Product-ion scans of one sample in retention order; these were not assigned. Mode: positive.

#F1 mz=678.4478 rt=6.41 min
365.133	100
337.103	41
366.138	29
661.448	13
338.104	8
367.140	5
379.150	5
662.458	4
133.083	4
663.459	3

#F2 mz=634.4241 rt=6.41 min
337.105	100
617.424	56
338.101	34
618.418	25
339.148	21
105.066	17
491.271	16
291.231	15
319.220	15
335.260	15

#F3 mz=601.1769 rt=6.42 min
365.134	100
422.359	84
261.104	46
133.085	37
593.900	36
163.073	33
366.134	33
257.172	30
301.139	30
499.730	30

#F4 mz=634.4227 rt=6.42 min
617.425	100
618.426	53
133.081	44
337.098	40
177.105	26
255.161	22
319.239	21
247.202	18
265.160	16
454.350	16

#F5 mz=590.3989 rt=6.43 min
573.398	100
574.403	29
121.062	23
177.108	22
265.163	14
447.253	14
575.394	14
291.226	12
317.239	12
133.085	11

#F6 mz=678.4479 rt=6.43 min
365.134	100
337.103	68
366.138	24
661.455	8
247.199	6
367.143	5
379.151	4
662.457	4
133.086	4
121.065	3

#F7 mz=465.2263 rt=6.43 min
385.290	100
463.302	44
386.299	9
365.320	7
155.100	6
277.003	6
298.168	6
195.118	6
337.189	5
351.205	5

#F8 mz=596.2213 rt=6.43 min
163.072	100
593.317	80
105.031	79
341.098	79
193.085	67
133.083	59
149.059	51
509.280	46
177.085	44
315.171	44

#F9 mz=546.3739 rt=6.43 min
529.372	100
530.375	71
177.109	48
337.105	42
121.064	35
335.253	33
291.234	28
199.147	24
133.084	21
403.228	21

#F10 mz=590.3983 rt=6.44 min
573.397	100
447.255	33
574.399	23
133.084	23
291.228	21
575.397	20
247.203	16
177.110	16
221.138	13
165.088	10

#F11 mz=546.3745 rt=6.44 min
529.370	100
530.375	22
403.228	18
335.259	15
291.229	14
133.085	11
531.377	10
177.111	10
147.081	9
336.257	9

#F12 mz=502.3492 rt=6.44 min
485.344	100
486.349	51
359.206	40
177.107	29
360.208	23
271.149	22
291.228	19
487.348	16
123.042	14
105.032	12

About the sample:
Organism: Homo sapiens
MS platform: maXis
Study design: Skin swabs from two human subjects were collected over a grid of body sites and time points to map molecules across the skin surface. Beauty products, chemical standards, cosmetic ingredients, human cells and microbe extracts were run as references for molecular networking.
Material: skin swab
Data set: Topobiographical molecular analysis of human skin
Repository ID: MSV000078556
